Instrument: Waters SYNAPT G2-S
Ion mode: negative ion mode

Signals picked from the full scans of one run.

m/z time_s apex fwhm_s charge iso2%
386.997 291 2.9e2 20 - -
476.083 291 2.8e2 12 - -
433.202 292 2.8e3 4 1 -
457.137 292 2.5e3 5 - -
785.325 292 1.5e3 4 - -
439.156 292 1.5e3 5 1 -
638.258 292 1.3e3 4 - -
395.165 292 1.3e3 6 - -
210.076 292 1.1e3 5 - -
409.160 292 1.1e3 4 - -
493.130 292 1.0e3 5 1 -
179.055 292 9.3e2 5 - -
119.035 292 9.1e2 4 - -
242.139 292 7.9e2 5 - -
101.024 292 5.7e2 4 - -
660.240 292 4.1e2 4 - -
837.336 292 4.0e2 5 - -
161.045 292 2.9e2 5 - -
479.192 292 2.6e2 10 - -
403.192 292 2.5e2 15 - -
169.085 292 2.5e2 5 - -
425.177 293 4.2e3 5 1 -
353.030 293 1.8e3 26 - -
323.158 293 1.4e3 4 - -
391.193 293 7.3e2 5 - -
473.105 293 5.9e2 7 - -
503.138 293 5.1e2 5 - -
402.991 293 4.8e2 34 - -
431.141 293 4.7e2 3 - -
187.096 293 3.0e2 12 - -
493.139 294 4.7e2 8 1 -
237.088 294 3.6e2 9 - -
493.161 294 3.5e2 4 - -
283.059 294 3.3e2 7 - -
372.145 294 2.9e2 5 - -
306.917 294 2.7e2 11 - -
219.137 295 9.3e2 5 - -
331.114 295 5.9e2 6 - -
247.059 295 5.8e2 5 - -
399.160 295 4.2e2 8 - -
515.079 295 4.1e2 16 - -
403.157 295 3.5e2 5 - -
351.187 295 3.2e2 9 - -
299.054 295 3.2e2 5 - -
355.137 295 3.2e2 4 - -
239.128 295 2.7e2 9 - -
447.219 295 2.7e2 6 - -
527.024 295 2.5e2 13 - -
240.123 296 4.2e3 6 - -
273.169 296 3.8e3 6 - -
243.122 296 2.8e3 6 1 -
444.183 296 1.1e3 6 - -
459.087 296 7.8e2 9 1 -
204.065 296 7.2e2 8 - -
371.130 296 6.5e2 5 - -
265.104 296 5.8e2 11 - -
289.163 296 5.6e2 6 - -
215.001 296 3.7e2 11 - -
361.147 297 3.1e3 5 - -
221.078 297 2.3e3 6 - -
381.009 297 1.5e3 49 - -
288.124 297 1.2e3 5 - -
429.207 297 1.1e3 7 - -
283.047 297 7.0e2 5 - -
221.117 297 5.5e2 8 - -
385.145 297 4.9e2 6 - -
223.059 299 2.6e3 6 - -
199.096 299 2.3e3 6 - -
391.100 299 1.1e3 7 - -
245.042 299 7.4e2 5 - -
417.209 299 7.2e2 6 - -
455.184 299 5.5e2 6 - -
203.067 299 5.0e2 5 - -
237.052 299 4.6e2 6 - -
135.081 299 4.4e2 6 - -
179.070 299 4.2e2 6 - -
123.044 299 4.1e2 8 - -
453.070 299 3.7e2 6 - -
385.182 300 3.5e3 6 1 -
268.153 300 2.8e3 5 1 -
381.223 300 8.1e2 5 - -
246.076 300 4.4e2 6 - -
218.081 300 4.0e2 5 - -
605.192 300 3.3e2 5 - -
202.086 300 2.6e2 5 - -
215.106 301 3.1e3 6 1 -
327.082 301 1.2e3 4 - -
203.001 301 8.4e2 36 - -
389.048 301 6.4e2 4 - -
435.220 301 4.0e2 8 - -
369.117 301 4.0e2 7 - -
549.024 301 2.5e2 12 - -
227.106 302 1.4e3 4 - -
409.142 302 1.3e3 4 1 -
245.116 302 1.2e3 4 - -
483.097 302 1.2e3 6 1 -
305.059 302 4.9e2 5 - -
347.184 302 4.7e2 6 - -
474.081 302 3.7e2 12 - -
295.127 302 3.6e2 20 - -
